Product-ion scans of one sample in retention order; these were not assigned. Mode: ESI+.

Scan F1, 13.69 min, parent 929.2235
m/e	norm. int.
207.0331	37
223.0640	57
266.9995	105
267.9996	36
281.0514	164
282.0517	52
341.0177	198
342.0183	90
343.0153	61
355.0695	442
356.0703	174
357.0677	161
358.0674	49
371.1004	61
429.0880	79
430.0882	53
431.0862	54
929.2240	1000

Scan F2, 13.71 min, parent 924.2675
m/e	norm. int.
147.0684	54
207.0330	67
221.0849	53
223.0644	109
266.9993	208
281.0513	308
282.0520	82
341.0175	411
342.0181	131
343.0150	75
355.0698	1000
356.0701	302
357.0678	167
371.1008	166
372.1014	53
429.0876	234
430.0885	94
431.0862	63

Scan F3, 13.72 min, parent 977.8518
m/e	norm. int.
158.9662	38
200.9534	61
226.9519	41
281.0514	38
323.0779	21
355.0707	54
543.1158	55
544.1136	24
937.8622	31
939.8670	22
955.2228	23
956.2285	26
972.2358	20
973.2321	332
974.2309	351
975.2299	333
976.2297	184
977.8522	1000

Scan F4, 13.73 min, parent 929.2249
m/e	norm. int.
207.0330	35
223.0644	36
266.9992	81
268.0003	29
281.0512	113
282.0517	35
341.0174	162
342.0187	70
343.0157	53
355.0697	326
356.0700	156
357.0679	111
358.0684	34
371.1013	44
429.0881	69
430.0885	50
431.0866	29
929.2244	1000

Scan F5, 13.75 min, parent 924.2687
m/e	norm. int.
207.0334	57
221.0854	59
223.0644	113
266.9991	204
268.0003	51
281.0511	341
282.0519	62
341.0178	453
342.0176	156
343.0157	78
355.0698	1000
356.0702	300
357.0680	156
371.1009	177
372.1017	52
429.0879	247
430.0889	96
431.0865	64

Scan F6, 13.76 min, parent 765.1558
m/e	norm. int.
207.0331	54
223.0643	86
266.9994	135
267.9998	39
268.9973	31
281.0512	114
282.0527	53
283.0492	37
341.0181	96
342.0177	46
343.0149	48
355.0699	310
356.0700	180
357.0677	116
358.0688	35
371.1016	32
430.0884	27
765.1558	1000

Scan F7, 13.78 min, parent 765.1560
m/e	norm. int.
207.0331	58
223.0643	86
224.0649	27
266.9991	115
268.0000	50
268.9969	34
281.0511	150
282.0519	50
283.0488	37
341.0178	73
342.0185	41
343.0149	30
355.0693	315
356.0697	186
357.0674	125
358.0681	29
429.0883	29
765.1553	1000

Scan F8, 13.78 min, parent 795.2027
m/e	norm. int.
147.0677	38
207.0341	43
237.0796	188
238.0799	53
266.9985	88
267.9997	35
281.0504	165
282.0514	61
283.0490	32
341.0175	130
342.0175	84
343.0150	77
355.0697	248
356.0692	141
357.0675	96
429.0884	48
430.0882	40
795.2020	1000

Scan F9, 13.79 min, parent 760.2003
m/e	norm. int.
207.0332	185
223.0643	266
224.0648	56
266.9991	326
267.9997	70
268.9968	48
281.0509	444
282.0519	94
283.0489	66
299.0618	64
341.0174	191
342.0181	50
343.0152	43
355.0696	1000
356.0700	265
357.0676	170
371.1007	95
429.0879	110

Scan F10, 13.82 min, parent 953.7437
m/e	norm. int.
158.9651	19
200.9530	35
226.9528	17
237.0801	33
238.0827	12
297.2982	14
445.3358	13
529.4289	14
530.4298	19
949.8208	13
950.8301	21
953.7444	1000

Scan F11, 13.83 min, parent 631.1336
m/e	norm. int.
207.0702	45
216.9413	25
221.0846	24
223.0635	29
226.9523	28
237.0800	1000
238.0812	299
238.1207	31
239.0775	226
239.1691	27
240.0765	52
267.0013	25
355.0705	76
356.0700	44
357.0692	52
357.1469	33
358.0657	24
631.1337	868

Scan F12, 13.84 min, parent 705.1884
m/e	norm. int.
207.0332	52
223.0652	72
237.0808	54
266.9987	139
268.0002	60
268.9960	68
281.0508	200
282.0526	114
283.0481	68
341.0184	142
342.0186	134
343.0170	57
355.0699	278
356.0700	186
357.0680	181
358.0662	62
429.0880	73
705.1893	1000

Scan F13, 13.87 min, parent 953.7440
m/e	norm. int.
158.9656	11
226.9535	26
237.0809	31
297.2962	15
311.3117	14
530.4337	10
949.1543	23
951.8723	12
953.7437	1000

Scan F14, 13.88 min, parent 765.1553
m/e	norm. int.
207.0330	83
223.0641	140
224.0651	63
266.9995	142
267.9995	79
268.9971	58
281.0509	207
282.0506	88
283.0494	110
341.0179	66
342.0187	69
343.0172	37
355.0700	400
356.0701	244
357.0683	129
358.0711	41
429.0885	39
765.1548	1000

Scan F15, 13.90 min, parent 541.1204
m/e	norm. int.
147.0679	42
148.0685	13
207.0334	12
221.0848	14
281.0514	145
282.0518	108
283.0491	82
284.0490	19
299.0620	14
300.0617	11
326.9654	21
327.9658	22
328.9633	21
341.0175	11
342.0177	13
416.0367	15
417.0341	16
541.1205	1000

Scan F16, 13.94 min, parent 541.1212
m/e	norm. int.
147.0681	36
148.0691	9
149.0654	9
207.0333	9
221.0851	13
281.0518	120
282.0524	86
283.0494	72
284.0498	15
299.0617	10
326.9659	20
327.9662	19
328.9637	19
342.0186	10
343.0157	10
416.0371	12
417.0348	12
541.1212	1000

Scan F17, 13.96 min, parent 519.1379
m/e	norm. int.
147.0677	262
149.0457	39
174.9544	45
207.0332	73
221.0844	106
223.0643	61
248.9890	50
265.0210	80
266.0216	29
281.0512	1000
282.0520	181
283.0483	125
299.0613	124
326.9656	323
327.9659	76
328.9636	70
341.0176	93
415.0348	46

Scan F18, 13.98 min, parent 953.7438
m/e	norm. int.
193.0531	13
226.9521	14
237.0790	11
297.3004	24
445.3328	11
478.8807	15
530.4294	13
614.8511	12
953.7450	1000

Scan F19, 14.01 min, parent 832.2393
m/e	norm. int.
147.0677	135
207.0333	163
221.0851	501
222.0859	106
266.9998	149
281.0512	614
282.0516	121
283.0492	68
326.9646	84
341.0172	304
342.0177	80
355.0695	1000
356.0703	283
357.0681	153
400.9844	76
415.0364	141
416.0370	94
429.0879	102

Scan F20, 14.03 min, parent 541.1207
m/e	norm. int.
147.0677	68
149.0637	15
207.0332	18
221.0850	19
281.0515	164
282.0522	111
283.0489	86
284.0496	21
299.0610	22
326.9655	31
327.9658	29
328.9638	32
341.0182	14
342.0190	18
343.0154	17
416.0363	17
417.0346	24
541.1202	1000

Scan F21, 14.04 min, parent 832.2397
m/e	norm. int.
147.0677	163
207.0332	163
221.0850	516
222.0858	74
223.0825	54
266.9991	196
281.0513	651
282.0518	149
283.0485	73
299.0618	78
341.0172	276
342.0183	66
355.0696	1000
356.0702	302
357.0673	177
400.9841	75
415.0354	177
429.0879	92

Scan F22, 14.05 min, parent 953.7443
m/e	norm. int.
193.0545	14
200.9528	20
216.9411	19
226.9529	19
237.0805	18
297.2954	20
311.3120	14
445.3313	16
949.8210	11
950.8252	20
953.7445	1000

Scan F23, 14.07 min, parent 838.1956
m/e	norm. int.
147.0676	104
207.0332	83
221.0851	284
222.0861	84
223.0821	69
266.9985	96
281.0511	351
282.0515	169
283.0487	130
341.0174	144
342.0175	91
343.0160	63
355.0692	506
356.0704	276
357.0673	251
358.0671	89
415.0358	72
838.1951	1000

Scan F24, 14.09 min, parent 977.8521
m/e	norm. int.
163.0640	36
200.9509	33
221.0836	32
226.9534	51
237.0803	83
266.9988	22
281.0524	45
311.0986	24
341.0201	35
355.0690	35
357.0701	33
415.0366	28
974.2180	20
975.2144	22
977.8527	1000

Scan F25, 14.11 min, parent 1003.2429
m/e	norm. int.
207.0336	47
223.0643	56
266.9995	106
281.0514	199
282.0519	75
341.0178	267
342.0181	95
343.0155	71
355.0696	571
356.0703	211
357.0677	165
358.0682	37
371.1010	99
372.1016	42
429.0885	115
430.0893	66
431.0870	45
1003.2436	1000

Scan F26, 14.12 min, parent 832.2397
m/e	norm. int.
147.0678	150
207.0330	160
221.0851	421
222.0856	74
266.9990	158
281.0513	627
282.0522	148
283.0492	75
299.0612	59
341.0175	262
342.0176	83
355.0697	1000
356.0702	302
357.0677	191
400.9845	74
415.0359	160
416.0359	63
429.0877	64

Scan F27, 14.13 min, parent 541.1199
m/e	norm. int.
147.0679	93
149.0656	24
200.9531	104
207.0341	37
221.0861	24
223.0650	22
281.0511	268
282.0519	159
283.0487	140
284.0511	25
326.9659	38
327.9659	32
328.9619	26
341.0184	22
342.0207	21
416.0378	34
417.0351	30
541.1206	1000

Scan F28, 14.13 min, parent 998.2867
m/e	norm. int.
147.0683	55
207.0331	60
221.0853	77
223.0647	86
266.9995	221
281.0515	322
282.0522	84
341.0180	458
342.0185	128
343.0151	64
355.0699	1000
356.0705	302
357.0682	152
371.1013	182
415.0364	57
429.0883	237
430.0886	105
431.0863	59

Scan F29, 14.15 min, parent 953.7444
m/e	norm. int.
158.9656	24
200.9530	37
226.9520	24
277.1498	23
297.2979	29
311.3159	12
330.3267	12
478.8780	11
529.4283	13
530.4288	12
531.4327	22
953.7440	1000

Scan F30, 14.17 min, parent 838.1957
m/e	norm. int.
147.0677	124
207.0330	145
221.0849	261
222.0857	101
223.0641	99
266.9993	264
281.0514	560
282.0514	205
283.0491	174
341.0174	352
342.0177	204
343.0164	128
355.0696	955
356.0704	510
357.0674	484
358.0680	101
429.0878	130
838.1955	1000

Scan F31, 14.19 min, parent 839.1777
m/e	norm. int.
207.0331	63
223.0647	90
266.9993	167
267.9985	69
281.0515	256
282.0517	86
283.0487	80
341.0175	231
342.0177	105
343.0155	85
355.0696	493
356.0698	238
357.0673	195
358.0670	64
371.1003	48
429.0888	63
837.1946	440
839.1771	1000

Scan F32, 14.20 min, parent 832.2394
m/e	norm. int.
147.0680	100
207.0333	126
221.0850	195
223.0638	99
266.9993	229
267.9995	58
281.0511	486
282.0517	109
299.0610	60
341.0173	397
342.0177	96
343.0155	61
355.0695	1000
356.0701	304
357.0675	145
371.1008	58
415.0358	92
429.0874	123

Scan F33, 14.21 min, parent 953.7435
m/e	norm. int.
158.9651	26
179.0027	13
200.9544	26
226.9538	38
237.0804	14
281.0509	17
297.2971	20
400.9852	14
529.4258	15
698.6168	16
953.7446	1000

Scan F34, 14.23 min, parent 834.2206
m/e	norm. int.
147.0682	54
207.0331	117
221.0853	131
223.0645	148
266.9994	224
281.0514	478
282.0518	92
283.0490	57
341.0177	354
342.0179	88
343.0152	53
355.0697	1000
356.0698	277
357.0673	148
371.1007	77
415.0359	65
429.0878	155
430.0881	55

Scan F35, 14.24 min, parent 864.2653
m/e	norm. int.
147.0680	78
207.0332	87
221.0847	97
223.0643	80
237.0798	523
238.0806	110
266.9994	273
281.0511	334
282.0516	102
341.0174	458
342.0175	152
343.0150	78
355.0693	1000
356.0699	265
357.0672	195
371.1012	125
429.0871	193
430.0888	68

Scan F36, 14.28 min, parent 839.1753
m/e	norm. int.
207.0331	63
223.0643	115
266.9994	117
268.0002	72
281.0516	215
282.0525	74
283.0490	67
341.0175	230
342.0181	95
343.0159	62
355.0694	516
356.0699	215
357.0681	208
358.0673	55
371.1016	64
429.0878	75
837.1947	183
839.1754	1000

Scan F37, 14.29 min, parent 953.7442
m/e	norm. int.
179.0024	14
200.9542	27
226.9508	26
237.0809	15
281.0502	11
297.2947	35
311.3110	15
312.3178	10
355.0700	12
431.2814	10
432.2826	12
445.3342	11
529.4287	18
698.6146	10
949.8344	10
950.8287	10
953.7426	1000

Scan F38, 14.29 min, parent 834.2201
m/e	norm. int.
207.0339	94
221.0849	114
223.0646	135
266.9996	208
267.9988	60
281.0512	521
282.0515	95
283.0487	61
285.0095	55
341.0179	334
342.0175	100
343.0151	61
355.0693	1000
356.0700	293
357.0678	160
371.1003	76
415.0352	55
429.0875	107

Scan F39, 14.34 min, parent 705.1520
m/e	norm. int.
200.9527	47
205.0537	23
207.0331	22
207.0694	54
208.0706	26
237.0800	1000
238.0805	385
239.0773	252
240.0789	38
311.0976	26
312.0994	29
326.9189	22
341.0156	33
355.0689	39
436.8875	24
705.1525	570

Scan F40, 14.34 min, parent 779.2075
m/e	norm. int.
147.0676	79
200.9535	72
223.0645	82
237.0799	121
267.0004	206
281.0513	161
282.0518	120
283.0497	104
341.0188	238
342.0187	154
343.0169	136
355.0698	623
356.0703	265
357.0673	243
429.0899	86
430.0885	99
777.2329	113
779.2081	1000

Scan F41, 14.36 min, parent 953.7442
m/e	norm. int.
158.9656	10
193.0538	13
200.9520	19
226.9517	16
237.0791	22
263.0945	10
277.1462	10
278.1465	12
281.0501	15
297.2974	14
298.2999	10
311.3135	17
315.3067	12
447.3340	13
529.4265	23
530.4288	11
949.8198	9
953.7440	1000

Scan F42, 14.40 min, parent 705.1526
m/e	norm. int.
158.9639	31
200.9536	34
207.0697	60
208.0712	37
216.9404	29
226.9513	51
237.0799	1000
238.0810	311
239.0775	325
311.0999	48
312.0972	38
313.0944	30
341.0169	37
342.0170	46
343.0172	31
429.0910	30
431.0821	30
705.1523	609

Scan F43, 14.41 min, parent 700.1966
m/e	norm. int.
207.0693	45
237.0801	1000
238.0804	199
239.0777	118
281.0511	27
311.0984	65
312.0993	33
341.0175	22
342.0191	27

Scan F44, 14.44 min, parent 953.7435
m/e	norm. int.
158.9672	13
179.0026	9
193.0175	10
193.0543	10
200.9526	14
207.0329	11
226.9517	21
297.2982	16
298.2984	21
311.3120	15
315.3079	10
341.0193	12
529.4277	27
530.4276	18
698.6305	11
953.7443	1000

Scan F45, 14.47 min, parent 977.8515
m/e	norm. int.
158.9664	22
200.9537	33
226.9525	21
938.8689	40
977.8531	1000

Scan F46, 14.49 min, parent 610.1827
m/e	norm. int.
147.0677	139
221.0850	526
222.0860	82
266.9991	696
267.9995	137
268.9967	78
281.0512	473
282.0518	129
283.0480	83
285.0099	77
326.9651	135
355.0695	1000
356.0704	290
357.0672	187
400.9838	223
401.9837	77
402.9815	55
415.0359	101

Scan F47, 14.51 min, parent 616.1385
m/e	norm. int.
147.0680	36
221.0850	130
222.0860	49
223.0828	50
266.9994	117
267.9998	79
268.9970	96
281.0514	74
282.0518	60
283.0489	70
355.0694	122
356.0701	148
357.0679	159
358.0676	71
359.0653	27
401.9846	31
402.9818	47
616.1395	1000

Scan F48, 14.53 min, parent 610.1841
m/e	norm. int.
147.0681	103
221.0854	479
222.0860	65
266.9997	624
268.0001	90
268.9971	56
281.0517	433
282.0521	67
283.0492	38
285.0098	55
299.0617	37
326.9657	71
355.0699	1000
356.0707	243
357.0678	131
400.9845	173
401.9846	45
415.0359	69

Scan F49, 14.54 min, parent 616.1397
m/e	norm. int.
147.0677	42
221.0851	118
222.0860	49
223.0828	50
266.9995	115
267.9998	73
268.9971	86
269.9973	24
281.0513	72
282.0518	55
283.0490	62
355.0696	108
356.0703	128
357.0677	148
358.0685	55
401.9847	26
402.9823	42
616.1401	1000

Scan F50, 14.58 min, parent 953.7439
m/e	norm. int.
158.9658	36
193.0549	18
221.0856	17
226.9511	37
297.2939	33
529.4246	19
950.8229	22
953.7440	1000

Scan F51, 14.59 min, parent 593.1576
m/e	norm. int.
147.0673	113
221.0847	443
222.0864	102
266.9992	1000
267.9986	244
268.9961	218
281.0504	536
282.0504	156
285.0092	187
286.0114	59
287.0077	78
326.9670	120
327.9665	58
355.0694	648
356.0693	202
357.0683	124
400.9829	177
402.9844	107

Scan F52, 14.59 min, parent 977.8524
m/e	norm. int.
200.9532	60
226.9528	33
572.8621	23
977.8527	1000

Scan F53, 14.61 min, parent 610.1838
m/e	norm. int.
147.0679	123
207.0332	43
221.0853	495
222.0860	74
266.9995	623
267.9996	108
268.9970	66
281.0512	426
282.0518	91
283.0490	47
285.0099	62
326.9655	81
355.0700	1000
356.0706	237
357.0677	145
400.9841	178
401.9847	56
415.0363	71

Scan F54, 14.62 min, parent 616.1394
m/e	norm. int.
147.0686	36
221.0852	141
222.0856	64
223.0840	46
266.9998	146
267.9994	85
268.9962	102
281.0509	90
282.0520	66
283.0489	79
284.0500	25
355.0698	126
356.0697	125
357.0681	170
358.0677	75
359.0653	30
402.9820	52
616.1395	1000

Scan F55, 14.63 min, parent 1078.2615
m/e	norm. int.
221.0852	69
223.0645	70
266.9991	122
281.0512	250
282.0517	86
283.0489	67
341.0177	299
342.0178	143
343.0154	100
355.0698	719
356.0702	327
357.0680	238
371.1004	139
372.1021	78
429.0884	177
430.0884	109
431.0861	83
1078.2625	1000

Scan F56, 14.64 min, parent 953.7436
m/e	norm. int.
158.9633	17
179.0021	21
200.9552	17
226.9513	21
237.0787	13
281.0490	16
297.2984	20
445.3303	15
529.4264	14
546.8677	18
951.8604	17
953.7441	1000

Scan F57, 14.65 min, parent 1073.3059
m/e	norm. int.
147.0678	67
221.0856	68
223.0643	80
266.9992	179
281.0511	345
282.0516	105
341.0177	370
342.0179	128
343.0150	73
355.0696	1000
356.0699	283
357.0677	188
371.1007	221
372.1013	66
415.0357	65
429.0882	261
430.0884	108
431.0861	61

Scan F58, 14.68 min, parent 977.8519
m/e	norm. int.
158.9664	22
179.0054	17
200.9544	58
226.9515	24
640.8538	17
937.8632	16
938.8638	33
939.8557	20
974.1590	19
975.1462	22
977.8530	1000

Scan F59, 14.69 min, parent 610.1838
m/e	norm. int.
147.0676	147
221.0851	529
222.0860	85
266.9994	678
267.9996	127
268.9970	64
281.0511	459
282.0512	101
283.0492	56
285.0099	70
299.0612	64
326.9652	106
355.0696	1000
356.0698	282
357.0679	169
400.9840	207
401.9836	70
415.0357	65

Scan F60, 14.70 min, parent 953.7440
m/e	norm. int.
158.9668	12
193.0550	10
200.9536	22
226.9514	18
267.0386	13
297.2976	28
298.2998	10
311.3137	15
355.0688	11
445.3322	13
447.3355	13
529.4281	12
530.4286	14
531.4349	13
546.8603	9
951.7307	10
953.7429	1000

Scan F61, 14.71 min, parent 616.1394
m/e	norm. int.
147.0676	55
221.0851	103
222.0854	71
223.0821	74
266.9998	105
267.9991	90
268.9977	103
269.9971	36
281.0507	117
282.0513	52
283.0486	84
355.0691	114
356.0699	156
357.0672	163
358.0691	63
401.9837	38
402.9823	61
616.1393	1000

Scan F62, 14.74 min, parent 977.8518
m/e	norm. int.
200.9529	24
226.9525	34
937.8635	19
938.8671	25
973.1658	22
974.1545	34
975.1541	37
976.1558	18
977.8530	1000

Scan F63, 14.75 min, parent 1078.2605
m/e	norm. int.
221.0844	125
237.0800	130
267.0002	168
281.0515	510
282.0520	219
341.0179	537
342.0171	184
343.0149	102
355.0697	937
356.0702	506
357.0670	322
371.1008	262
372.1008	103
373.0983	138
429.0883	358
430.0898	198
431.0863	196
1078.2618	1000

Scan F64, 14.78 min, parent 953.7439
m/e	norm. int.
179.0017	12
193.0545	11
200.9531	13
226.9524	32
237.0821	28
263.0974	15
277.1475	14
297.2955	32
298.3010	16
316.3109	13
323.0808	13
529.4264	13
530.4266	22
697.6196	12
948.2379	38
949.2322	26
950.2363	16
953.7446	1000

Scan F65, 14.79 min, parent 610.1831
m/e	norm. int.
147.0676	132
200.9531	111
207.0334	74
221.0851	482
222.0861	100
266.9991	542
268.0004	163
268.9966	86
281.0507	460
282.0526	111
285.0094	79
299.0616	59
326.9654	92
355.0693	1000
356.0695	293
357.0683	146
400.9854	234
415.0364	82

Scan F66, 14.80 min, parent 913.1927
m/e	norm. int.
223.0646	93
266.9998	150
267.9990	74
281.0511	349
282.0515	133
283.0493	79
341.0179	267
342.0187	130
343.0152	108
355.0694	679
356.0707	312
357.0676	270
358.0681	75
371.0999	84
429.0883	120
430.0887	67
431.0859	56
913.1929	1000

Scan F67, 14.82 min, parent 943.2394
m/e	norm. int.
223.0653	70
237.0801	368
238.0813	101
266.9994	180
281.0514	274
282.0528	93
341.0180	362
342.0182	155
343.0154	128
355.0696	700
356.0699	285
357.0683	224
358.0682	62
371.1003	73
429.0874	147
430.0888	109
431.0869	79
943.2399	1000

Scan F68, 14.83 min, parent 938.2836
m/e	norm. int.
147.0677	93
207.0334	96
221.0847	117
223.0642	88
237.0798	536
238.0809	104
266.9993	234
281.0511	378
282.0519	84
341.0178	514
342.0185	164
343.0156	87
355.0696	1000
356.0704	373
357.0678	190
371.1006	150
429.0880	275
430.0878	118

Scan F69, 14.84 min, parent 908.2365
m/e	norm. int.
207.0335	74
223.0641	137
266.9996	238
281.0511	366
282.0522	115
283.0486	71
297.0825	58
299.0616	54
341.0174	439
342.0175	143
343.0153	84
355.0697	1000
356.0703	339
357.0675	190
359.0281	54
371.1003	133
429.0881	208
430.0889	90

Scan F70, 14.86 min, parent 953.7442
m/e	norm. int.
179.0033	20
200.9537	20
207.0693	12
226.9535	36
237.0801	34
238.0810	18
281.0528	18
297.2992	18
298.2988	18
311.3129	30
355.0693	17
546.8635	13
698.6157	14
949.2357	22
949.8265	15
950.2274	17
950.8262	15
953.7449	1000

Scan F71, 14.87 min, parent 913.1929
m/e	norm. int.
223.0645	119
266.9994	212
281.0511	335
282.0534	115
283.0494	70
341.0178	306
342.0181	131
343.0158	105
355.0698	757
356.0705	386
357.0677	287
358.0684	82
371.1011	87
372.1014	67
429.0884	128
430.0901	94
431.0868	68
913.1938	1000

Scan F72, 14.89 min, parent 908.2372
m/e	norm. int.
147.0681	82
207.0339	100
223.0648	151
266.9991	208
267.9996	65
281.0517	384
282.0519	93
283.0494	58
341.0177	474
342.0184	145
343.0152	82
355.0697	1000
356.0700	311
357.0675	222
359.0289	61
371.1006	120
429.0880	212
430.0880	83

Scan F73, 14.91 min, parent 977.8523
m/e	norm. int.
179.0034	14
200.9533	23
226.9515	24
467.1028	18
914.1958	14
937.8605	18
938.8613	20
939.8600	34
973.2089	16
974.1685	25
975.1519	18
975.2148	14
976.2051	22
977.8535	1000

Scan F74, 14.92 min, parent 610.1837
m/e	norm. int.
147.0686	126
200.9529	274
207.0349	154
221.0856	488
222.0868	82
266.9997	706
267.9994	99
268.9988	76
281.0515	411
282.0530	102
283.0494	69
299.0619	68
326.9651	82
355.0706	1000
356.0706	255
357.0694	136
400.9843	155
415.0359	119

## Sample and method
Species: Streptomyces
Acquired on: Bruker maXis ESI Quadrupole TOF
Material: agar culture extract
Medium: YPM agar
Extract: methanol, solid phase extraction
